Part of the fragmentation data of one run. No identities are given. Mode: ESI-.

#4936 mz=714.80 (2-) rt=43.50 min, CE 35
625.14 (2), 633.85 (53), 634.46 (9), 654.81 (8), 655.50 (1), 660.93 (3), 667.21 (2), 669.92 (100), 675.89 (8), 676.59 (2), 682.01 (3), 685.02 (19), 692.93 (1), 696.93 (5), 705.98 (4), 829.16 (1), 1268.59 (4)

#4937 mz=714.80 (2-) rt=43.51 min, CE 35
634.09 (58), 635.01 (3), 655.03 (8), 661.08 (6), 666.96 (1), 668.20 (1), 670.07 (100), 670.92 (4), 676.16 (8), 676.92 (1), 682.04 (2), 685.07 (20), 686.07 (1), 691.04 (1), 696.78 (4), 705.87 (3), 1268.60 (2), 1269.60 (2)

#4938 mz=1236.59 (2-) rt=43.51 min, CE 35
766.36 (11), 784.59 (1), 1144.66 (1), 1154.86 (1), 1175.79 (2), 1182.00 (7), 1191.20 (4), 1197.47 (1), 1199.63 (1), 1205.83 (4), 1206.65 (4), 1212.51 (16), 1213.60 (3), 1218.41 (2), 1221.55 (100), 1222.71 (1), 1610.46 (2), 1628.59 (4), 1640.59 (2), 1658.55 (6), 1972.43 (2), 1979.99 (1)

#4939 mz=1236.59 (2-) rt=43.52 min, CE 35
766.44 (7), 767.46 (3), 1198.39 (2), 1203.81 (1), 1206.41 (2), 1207.26 (6), 1212.96 (10), 1213.65 (3), 1214.71 (1), 1221.89 (100), 1222.57 (32), 1598.93 (1), 1628.58 (1), 1629.68 (1), 1658.69 (3), 1659.57 (3)

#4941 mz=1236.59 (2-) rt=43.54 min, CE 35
766.42 (7), 767.36 (2), 1182.36 (2), 1197.85 (2), 1206.48 (5), 1207.17 (2), 1212.77 (12), 1221.79 (100), 1610.74 (1), 1628.59 (2), 1640.62 (2), 1658.59 (3), 1659.60 (2), 1971.08 (2), 1991.01 (9)

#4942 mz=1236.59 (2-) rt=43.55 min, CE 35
766.40 (5), 767.50 (2), 1206.78 (4), 1207.48 (2), 1212.90 (8), 1213.63 (4), 1221.94 (100), 1222.60 (19), 1628.64 (1), 1629.69 (1), 1658.52 (2), 1659.52 (1), 1971.81 (1)

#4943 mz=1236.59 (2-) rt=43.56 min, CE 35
736.18 (1), 766.43 (7), 1154.93 (1), 1181.73 (3), 1182.48 (1), 1190.18 (1), 1191.40 (2), 1197.55 (1), 1199.87 (1), 1205.90 (3), 1206.53 (5), 1212.52 (13), 1213.62 (1), 1214.43 (2), 1221.57 (100), 1610.56 (2), 1628.58 (4), 1640.55 (1), 1658.58 (4), 1948.81 (4)

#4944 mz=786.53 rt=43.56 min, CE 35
280.16 (2), 281.30 (5), 283.37 (4), 286.39 (4), 415.43 (5), 416.51 (3), 417.34 (8), 418.11 (3), 419.54 (5), 420.43 (10), 435.49 (1), 437.31 (1), 498.52 (1), 501.21 (1), 582.43 (3), 600.33 (1), 621.47 (3), 625.37 (3), 684.74 (3), 699.42 (100), 700.55 (79), 710.36 (2), 712.88 (5), 743.32 (3), 747.29 (2), 751.43 (4), 763.97 (3), 765.14 (6), 766.01 (3), 769.09 (12), 779.90 (1)

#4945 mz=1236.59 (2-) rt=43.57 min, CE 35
766.54 (3), 767.52 (5), 768.40 (1), 1198.66 (2), 1204.54 (1), 1207.79 (4), 1213.52 (13), 1214.27 (2), 1216.14 (1), 1222.05 (23), 1222.70 (100), 1659.60 (2), 1660.54 (1), 1966.03 (12)

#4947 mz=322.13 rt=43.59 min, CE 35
100.96 (28), 112.86 (51), 118.95 (60), 125.02 (5), 130.91 (33), 135.92 (4), 142.00 (5), 143.04 (58), 144.85 (2), 147.07 (2), 148.88 (9), 160.93 (51), 178.80 (100), 179.42 (1), 190.93 (2), 196.18 (9), 210.06 (2), 232.08 (4), 241.25 (8), 260.02 (3), 262.15 (7), 264.06 (1), 265.00 (10), 276.17 (10), 277.01 (4), 277.78 (7), 278.85 (5), 286.95 (4), 302.40 (9), 303.22 (4), 304.15 (18), 305.05 (1)

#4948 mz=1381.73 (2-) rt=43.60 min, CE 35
1105.38 (3), 1128.66 (5), 1186.95 (3), 1196.66 (3), 1206.25 (5), 1213.22 (3), 1214.97 (17), 1215.67 (6), 1221.07 (13), 1221.94 (6), 1228.30 (3), 1230.05 (68), 1230.74 (35), 1237.04 (5), 1239.47 (5), 1243.43 (7), 1252.24 (69), 1261.96 (3), 1267.28 (3), 1286.03 (3), 1316.74 (9), 1327.64 (3), 1336.60 (5), 1345.26 (18), 1351.35 (34), 1352.27 (6), 1358.08 (4), 1360.15 (100), 1360.80 (44), 1364.46 (5), 1367.21 (18), 1639.52 (4), 1640.80 (8), 1641.81 (3), 1823.04 (4), 1823.90 (5)

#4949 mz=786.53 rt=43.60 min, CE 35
240.26 (2), 243.01 (2), 279.57 (1), 281.44 (5), 282.36 (4), 283.35 (9), 284.49 (3), 403.47 (1), 415.27 (4), 417.39 (7), 418.36 (8), 419.41 (17), 420.34 (10), 435.41 (2), 437.47 (6), 493.89 (2), 601.27 (3), 612.30 (2), 625.49 (2), 672.18 (2), 697.40 (3), 698.85 (4), 699.51 (100), 700.51 (81), 705.00 (1), 706.60 (4), 729.45 (3), 741.89 (8), 746.24 (2), 751.23 (2), 764.99 (11), 765.60 (4), 767.51 (2), 768.90 (3), 769.72 (3)

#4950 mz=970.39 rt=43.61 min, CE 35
665.97 (2), 716.91 (3), 727.48 (2), 731.38 (3), 763.38 (4), 773.24 (2), 775.38 (3), 785.65 (12), 798.87 (2), 805.41 (2), 807.70 (8), 811.65 (2), 824.13 (2), 854.31 (2), 878.39 (2), 896.58 (2), 908.30 (6), 909.50 (2), 910.60 (3), 917.06 (2), 923.49 (2), 924.24 (2), 925.54 (17), 926.52 (27), 932.73 (16), 933.43 (4), 934.30 (2), 939.03 (16), 940.31 (29), 947.78 (100), 948.62 (19), 952.28 (28), 953.23 (3), 955.10 (7), 955.73 (2), 960.38 (2)

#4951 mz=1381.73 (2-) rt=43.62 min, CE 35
1085.24 (4), 1128.46 (4), 1146.38 (4), 1148.87 (5), 1173.57 (4), 1192.62 (4), 1201.23 (6), 1214.68 (22), 1215.29 (4), 1220.53 (9), 1221.22 (12), 1227.94 (7), 1229.59 (84), 1230.28 (64), 1237.06 (5), 1242.96 (8), 1251.89 (87), 1294.28 (14), 1307.74 (5), 1316.42 (16), 1341.94 (9), 1344.59 (13), 1345.23 (20), 1350.63 (31), 1351.31 (28), 1357.81 (16), 1359.60 (93), 1360.22 (100), 1363.54 (4), 1366.63 (28), 1367.34 (11), 1639.77 (19), 1640.94 (10), 1822.86 (7), 1839.95 (5), 1940.29 (17)

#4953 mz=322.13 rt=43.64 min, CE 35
99.05 (4), 100.85 (34), 112.96 (100), 118.99 (83), 124.83 (12), 130.86 (24), 142.08 (13), 143.04 (80), 149.05 (23), 161.05 (56), 169.72 (2), 178.34 (17), 179.03 (44), 182.89 (3), 188.27 (2), 193.25 (4), 200.44 (4), 207.86 (3), 232.04 (4), 240.99 (2), 243.15 (2), 246.98 (2), 249.73 (6), 250.73 (2), 253.09 (10), 257.24 (3), 264.33 (5), 265.07 (3), 276.03 (11), 278.07 (5), 279.15 (7), 281.01 (3), 286.22 (13), 294.15 (4), 303.23 (15), 304.05 (22)

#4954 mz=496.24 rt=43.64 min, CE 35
149.13 (1), 159.94 (1), 174.90 (5), 304.27 (1), 320.36 (3), 331.35 (12), 332.40 (1), 346.22 (100), 347.35 (2), 478.62 (2), 480.66 (2), 481.33 (5)

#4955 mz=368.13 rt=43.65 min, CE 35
272.12 (2), 314.93 (3), 322.23 (100), 326.22 (2)

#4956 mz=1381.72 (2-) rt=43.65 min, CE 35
806.83 (2), 922.13 (2), 1105.42 (2), 1149.51 (2), 1174.62 (2), 1187.26 (4), 1201.57 (2), 1215.05 (13), 1215.75 (4), 1221.12 (11), 1221.88 (6), 1230.21 (73), 1231.23 (2), 1237.10 (6), 1243.23 (5), 1252.03 (38), 1252.81 (10), 1294.56 (5), 1316.55 (7), 1317.24 (2), 1338.19 (2), 1342.43 (3), 1345.22 (8), 1351.10 (17), 1351.74 (12), 1352.81 (2), 1358.23 (3), 1359.52 (10), 1360.36 (100), 1364.00 (2), 1367.07 (12), 1367.79 (10), 1639.80 (5), 1640.92 (6), 1824.01 (3), 1824.95 (2)

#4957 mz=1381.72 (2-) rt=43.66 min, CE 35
1061.82 (2), 1105.34 (2), 1121.12 (2), 1196.12 (2), 1197.08 (2), 1205.93 (3), 1214.83 (5), 1220.64 (3), 1221.25 (2), 1229.54 (28), 1230.14 (28), 1237.19 (4), 1242.94 (6), 1251.52 (12), 1252.20 (27), 1266.58 (1), 1280.18 (3), 1285.23 (2), 1294.84 (2), 1308.27 (3), 1316.13 (2), 1329.92 (2), 1335.76 (1), 1344.59 (1), 1345.21 (6), 1350.99 (21), 1351.79 (3), 1358.14 (2), 1359.95 (100), 1366.67 (4), 1528.71 (2), 1639.61 (6), 1640.84 (3), 1822.80 (6), 1823.86 (1), 1972.34 (2)

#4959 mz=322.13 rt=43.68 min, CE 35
94.86 (2), 96.93 (2), 99.02 (6), 100.90 (65), 106.83 (4), 112.90 (100), 114.94 (3), 118.84 (97), 125.20 (3), 130.84 (19), 142.31 (24), 143.05 (83), 148.99 (15), 151.19 (2), 160.10 (5), 160.99 (44), 178.92 (90), 204.14 (4), 231.87 (9), 233.45 (4), 242.25 (5), 249.95 (1), 250.84 (3), 252.00 (2), 265.08 (6), 267.37 (1), 276.09 (6), 277.03 (2), 278.06 (7), 279.00 (2), 285.13 (6), 286.11 (12), 287.26 (2), 293.01 (2), 304.02 (16), 307.30 (5)

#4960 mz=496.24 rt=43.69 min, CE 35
149.13 (2), 159.96 (2), 175.10 (4), 320.31 (3), 331.16 (14), 332.42 (1), 346.22 (100), 347.17 (2), 478.21 (1), 480.42 (1), 481.23 (7)

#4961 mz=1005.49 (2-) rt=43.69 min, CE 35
797.62 (7), 799.64 (6), 812.46 (4), 821.42 (29), 834.45 (4), 835.14 (8), 843.39 (43), 844.02 (13), 869.74 (4), 875.73 (3), 878.62 (4), 894.93 (3), 900.57 (14), 920.66 (6), 941.26 (3), 945.66 (6), 952.94 (4), 959.76 (39), 961.38 (26), 962.09 (11), 968.55 (13), 972.66 (4), 973.69 (5), 974.63 (49), 981.27 (12), 981.93 (10), 982.92 (15), 983.66 (100), 984.55 (3), 985.55 (9), 987.85 (13), 989.76 (5), 990.67 (16), 1358.37 (3), 1414.80 (3), 1969.79 (39)

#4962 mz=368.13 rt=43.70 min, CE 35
322.14 (100), 332.00 (2)

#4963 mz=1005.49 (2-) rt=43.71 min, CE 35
692.27 (5), 788.38 (4), 797.39 (4), 806.39 (6), 813.11 (4), 821.69 (33), 822.53 (6), 828.78 (4), 834.93 (20), 843.72 (59), 844.48 (5), 870.07 (4), 892.22 (5), 900.65 (16), 920.40 (6), 937.65 (5), 946.46 (5), 952.78 (5), 959.35 (10), 960.19 (16), 961.81 (37), 966.12 (6), 968.63 (31), 974.43 (23), 975.20 (32), 981.88 (28), 983.46 (84), 984.10 (100), 985.31 (4), 987.31 (5), 988.23 (19), 989.38 (5), 990.68 (49), 991.45 (8), 1090.40 (6), 1972.38 (71)

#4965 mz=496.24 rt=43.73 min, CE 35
149.13 (1), 160.02 (1), 175.10 (3), 320.35 (3), 331.29 (13), 346.25 (100), 347.29 (1), 480.37 (1), 481.31 (5)

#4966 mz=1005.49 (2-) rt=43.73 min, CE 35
799.71 (9), 806.60 (9), 812.70 (8), 813.42 (4), 820.05 (4), 821.39 (40), 822.16 (13), 828.54 (7), 834.64 (15), 835.56 (3), 843.66 (58), 870.13 (4), 892.16 (4), 900.74 (10), 903.56 (5), 920.45 (4), 921.40 (3), 937.28 (4), 953.03 (8), 959.86 (10), 960.61 (8), 961.69 (27), 965.73 (5), 968.33 (13), 968.94 (14), 972.55 (3), 974.76 (41), 975.53 (7), 981.75 (25), 983.41 (100), 984.10 (85), 985.41 (4), 987.19 (3), 987.94 (9), 990.69 (45), 1997.66 (4)

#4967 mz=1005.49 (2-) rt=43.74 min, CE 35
775.61 (4), 790.46 (6), 799.49 (11), 806.55 (4), 812.87 (7), 821.43 (25), 822.06 (5), 834.42 (7), 843.51 (52), 870.15 (8), 878.43 (4), 881.56 (4), 900.54 (8), 901.39 (4), 920.22 (9), 921.70 (4), 950.80 (4), 952.77 (4), 959.45 (21), 960.07 (9), 961.59 (18), 965.54 (5), 968.39 (16), 969.20 (4), 974.43 (28), 975.07 (26), 977.57 (5), 981.59 (25), 983.43 (100), 984.11 (22), 985.40 (4), 987.81 (9), 989.97 (13), 990.61 (10), 1959.00 (4), 1987.60 (12)

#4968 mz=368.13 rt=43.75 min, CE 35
220.16 (2), 322.22 (100), 332.87 (1)

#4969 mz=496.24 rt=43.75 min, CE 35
149.06 (2), 175.04 (5), 320.28 (2), 321.28 (1), 331.14 (11), 332.25 (6), 346.24 (100), 347.23 (49), 348.14 (1), 479.44 (2), 480.33 (2), 481.34 (6), 482.46 (4)

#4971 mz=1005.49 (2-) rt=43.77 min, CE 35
797.96 (3), 799.57 (4), 819.63 (3), 821.69 (28), 822.37 (3), 828.51 (2), 834.80 (10), 843.67 (51), 878.80 (3), 886.25 (3), 891.81 (4), 894.00 (2), 900.63 (5), 903.89 (3), 920.54 (5), 952.65 (3), 959.56 (6), 960.26 (9), 961.61 (15), 965.53 (4), 966.23 (4), 968.45 (6), 969.16 (8), 974.67 (30), 975.49 (5), 977.57 (4), 981.71 (14), 983.70 (100), 984.59 (11), 985.33 (3), 987.86 (11), 988.84 (3), 990.69 (20), 1072.50 (3), 1090.54 (3), 1972.15 (2)

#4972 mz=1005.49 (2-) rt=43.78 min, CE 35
784.64 (4), 799.43 (8), 800.08 (3), 806.41 (4), 819.81 (5), 821.44 (27), 822.04 (9), 828.43 (9), 834.56 (12), 843.58 (54), 869.94 (6), 878.55 (5), 891.88 (7), 900.81 (7), 920.66 (5), 941.32 (8), 953.33 (4), 959.64 (19), 961.49 (19), 962.16 (5), 966.08 (4), 968.60 (15), 972.33 (4), 974.68 (62), 981.48 (13), 982.30 (7), 983.49 (100), 984.10 (26), 985.75 (4), 987.36 (8), 987.99 (8), 990.41 (14), 991.15 (4), 1090.24 (4), 1385.40 (4), 1982.06 (4)

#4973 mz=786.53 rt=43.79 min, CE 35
279.24 (1), 281.35 (4), 283.22 (6), 417.28 (4), 419.20 (10), 435.40 (1), 437.38 (3), 696.37 (2), 699.53 (100), 738.12 (1), 754.85 (3), 764.27 (4), 767.58 (1)

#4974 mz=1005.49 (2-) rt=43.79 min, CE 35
648.84 (2), 791.14 (4), 799.74 (6), 806.92 (5), 812.79 (4), 813.61 (3), 820.79 (2), 821.87 (20), 822.63 (4), 829.25 (2), 834.74 (6), 835.49 (5), 843.88 (30), 844.57 (6), 879.06 (3), 901.03 (8), 920.43 (3), 937.91 (2), 947.13 (3), 952.98 (3), 960.30 (7), 962.16 (17), 966.41 (3), 969.08 (9), 973.80 (2), 975.14 (22), 982.21 (18), 984.15 (100), 985.08 (2), 986.21 (3), 987.80 (5), 988.53 (5), 991.02 (21), 1091.40 (2), 1923.87 (2), 1995.74 (7)

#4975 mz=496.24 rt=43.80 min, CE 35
149.04 (4), 175.07 (5), 176.06 (1), 320.32 (1), 321.31 (2), 331.22 (13), 332.32 (8), 346.25 (100), 347.30 (46), 437.36 (1), 479.14 (2), 480.17 (2), 481.38 (6), 482.29 (4)

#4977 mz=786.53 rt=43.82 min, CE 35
279.25 (4), 281.09 (4), 283.35 (5), 315.06 (1), 415.12 (4), 417.39 (11), 419.24 (11), 435.53 (8), 437.48 (2), 623.52 (2), 673.57 (3), 699.44 (100), 705.49 (1), 726.61 (2), 742.11 (2), 754.16 (1), 755.58 (2), 767.95 (2), 771.17 (2)

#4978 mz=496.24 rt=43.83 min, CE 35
149.04 (5), 175.04 (6), 176.00 (1), 320.34 (5), 321.23 (2), 331.19 (12), 332.29 (8), 346.22 (100), 347.22 (84), 480.07 (3), 481.49 (5), 482.40 (4)

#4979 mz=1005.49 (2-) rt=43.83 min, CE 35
784.95 (3), 798.17 (3), 806.74 (2), 812.87 (6), 821.84 (26), 822.67 (8), 829.16 (2), 834.89 (6), 835.66 (3), 843.85 (28), 844.49 (13), 857.07 (3), 879.06 (5), 892.27 (5), 901.06 (3), 920.50 (3), 921.60 (2), 953.41 (7), 954.56 (3), 960.13 (11), 961.48 (5), 962.12 (11), 966.66 (4), 968.98 (7), 972.99 (4), 975.27 (23), 976.28 (4), 982.18 (14), 984.19 (100), 988.28 (11), 990.93 (23), 991.63 (6), 1047.58 (3), 1091.61 (2), 1316.81 (2), 1989.93 (21)

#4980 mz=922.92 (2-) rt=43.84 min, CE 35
498.19 (3), 515.31 (3), 567.44 (5), 678.35 (3), 756.88 (3), 765.99 (5), 799.31 (15), 800.45 (3), 811.38 (6), 827.10 (4), 829.29 (91), 830.37 (44), 831.47 (9), 833.29 (5), 847.53 (4), 848.40 (5), 868.57 (4), 887.14 (3), 893.24 (4), 899.06 (3), 900.06 (4), 902.13 (14), 902.99 (3), 905.46 (10), 906.26 (3), 907.94 (27), 908.57 (35), 909.25 (8), 956.30 (3), 980.37 (4), 981.45 (3), 982.49 (3), 998.51 (100), 999.51 (64), 1000.57 (8), 1051.62 (3)

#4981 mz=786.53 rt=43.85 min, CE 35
281.35 (5), 282.55 (5), 283.32 (7), 284.36 (9), 315.24 (2), 415.17 (6), 416.16 (2), 417.34 (27), 418.39 (11), 419.34 (13), 420.44 (10), 435.44 (2), 437.45 (5), 517.39 (2), 589.48 (2), 606.61 (2), 620.53 (11), 623.18 (2), 640.89 (3), 652.47 (2), 666.29 (2), 689.84 (4), 691.09 (2), 697.40 (5), 698.56 (8), 699.68 (94), 700.47 (100), 701.10 (4), 728.06 (2), 741.23 (3), 742.06 (6), 751.21 (11), 764.42 (3), 769.11 (11), 770.74 (2), 772.40 (26)

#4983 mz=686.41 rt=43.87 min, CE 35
426.37 (1), 456.32 (2), 474.32 (1), 626.45 (3), 638.42 (4), 656.46 (100), 657.49 (1), 668.45 (27)

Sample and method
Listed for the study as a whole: food metagenome, blank sample
MS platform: LTQ-FT (Thermo Fisher Scientific)
This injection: organism: food metagenome; food: Bread
Study: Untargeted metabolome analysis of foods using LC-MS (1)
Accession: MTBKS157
